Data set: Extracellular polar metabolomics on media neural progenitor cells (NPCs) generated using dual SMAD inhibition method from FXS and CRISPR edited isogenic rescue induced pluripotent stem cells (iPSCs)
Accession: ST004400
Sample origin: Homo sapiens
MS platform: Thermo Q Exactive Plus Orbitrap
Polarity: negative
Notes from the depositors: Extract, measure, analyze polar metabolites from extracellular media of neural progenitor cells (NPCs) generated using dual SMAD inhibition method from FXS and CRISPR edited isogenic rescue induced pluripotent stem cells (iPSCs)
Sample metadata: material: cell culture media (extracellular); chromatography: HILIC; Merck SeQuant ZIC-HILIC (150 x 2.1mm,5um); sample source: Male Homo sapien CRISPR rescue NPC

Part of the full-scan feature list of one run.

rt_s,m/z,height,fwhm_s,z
402,136.990,1.2e5,23,-
402,133.991,1.0e5,81,-
402,132.029,8.5e4,11,-
402,154.050,7.3e4,13,-
402,317.112,6.9e4,9,-
402,294.179,7.4e4,80,-
403,288.021,3.6e5,13,-
403,265.148,2.6e5,79,1
403,93.996,2.4e5,13,-
403,94.976,1.8e5,20,-
403,103.002,8.5e4,24,-
403,157.086,8.3e4,37,-
405,139.006,2.6e5,74,-
405,221.154,1.1e5,61,1
405,342.120,8.9e4,13,-
406,169.097,3.5e5,77,-
406,119.049,2.4e5,16,-
406,341.109,2.3e5,49,-
406,200.023,1.8e5,13,-
406,440.148,1.6e5,15,-
406,135.011,1.6e5,77,-
406,407.902,1.3e5,53,-
406,181.063,1.2e5,11,-
406,336.022,1.1e5,12,1
406,145.061,1.1e5,17,-
406,203.013,9.9e4,46,-
406,290.008,9.3e4,19,-
406,400.100,9.1e4,10,-
406,197.092,7.4e4,10,-
406,168.066,7.4e4,10,-
406,154.086,7.4e4,41,-
406,258.044,7.2e4,13,-
406,413.999,3.7e5,13,1
408,163.039,4.1e5,16,-
408,79.956,2.7e5,21,-
408,267.066,2.5e5,69,1
408,239.105,1.7e5,11,-
408,127.050,1.6e5,96,-
408,243.100,1.5e5,17,-
408,153.030,1.3e5,17,-
408,218.104,1.1e5,13,-
408,178.072,1.0e5,19,-
408,162.030,1.0e5,20,-
408,220.084,9.1e4,6,-
408,222.078,8.9e4,11,-
408,294.135,6.3e4,40,-
408,391.155,4.0e5,16,1
408,399.097,3.0e5,10,-
408,522.183,1.2e5,16,1
408,586.180,1.1e5,11,1
408,564.184,9.9e4,10,1
408,408.899,9.2e4,64,1
408,594.211,7.3e4,13,-
409,147.067,7.0e5,19,-
409,93.033,6.9e5,150,-
409,186.078,6.9e5,13,-
409,175.062,6.5e5,13,-
409,406.903,6.1e5,76,-
409,202.048,5.8e5,19,-
409,189.077,5.4e5,13,-
409,172.062,5.0e5,13,-
409,144.056,4.9e5,11,-
409,432.009,4.8e5,14,1
409,162.066,4.7e5,19,-
409,160.051,4.6e5,11,-
409,198.078,4.5e5,19,-
409,202.073,4.4e5,10,-
409,173.046,4.3e5,11,-
409,146.035,4.1e5,11,-
409,177.077,4.0e5,19,-
409,187.062,4.0e5,17,-
409,196.062,3.8e5,7,-
409,216.088,3.7e5,34,-
409,119.024,3.4e5,13,-
409,213.089,3.3e5,17,-
409,214.073,3.2e5,10,-
409,173.082,3.2e5,13,-
409,135.055,3.2e5,13,-
409,125.034,3.0e5,21,-
409,210.078,3.0e5,19,-
409,185.082,2.9e5,10,-
409,94.029,2.9e5,44,-
409,225.089,2.9e5,14,-
409,201.077,2.8e5,10,-
409,190.073,2.7e5,17,-
409,108.055,2.7e5,19,-
409,200.093,2.7e5,10,-
409,212.094,2.7e5,9,-
409,158.046,2.7e5,10,-
409,228.089,2.7e5,13,-
409,188.057,2.6e5,9,-
409,339.200,2.6e5,76,-
409,89.013,2.6e5,7,-
409,116.024,2.5e5,11,-
409,183.067,2.4e5,13,-
409,166.061,2.3e5,10,-
409,203.093,2.3e5,19,-
409,155.035,2.3e5,6,-
409,94.003,2.3e5,7,-
409,152.045,2.2e5,17,-
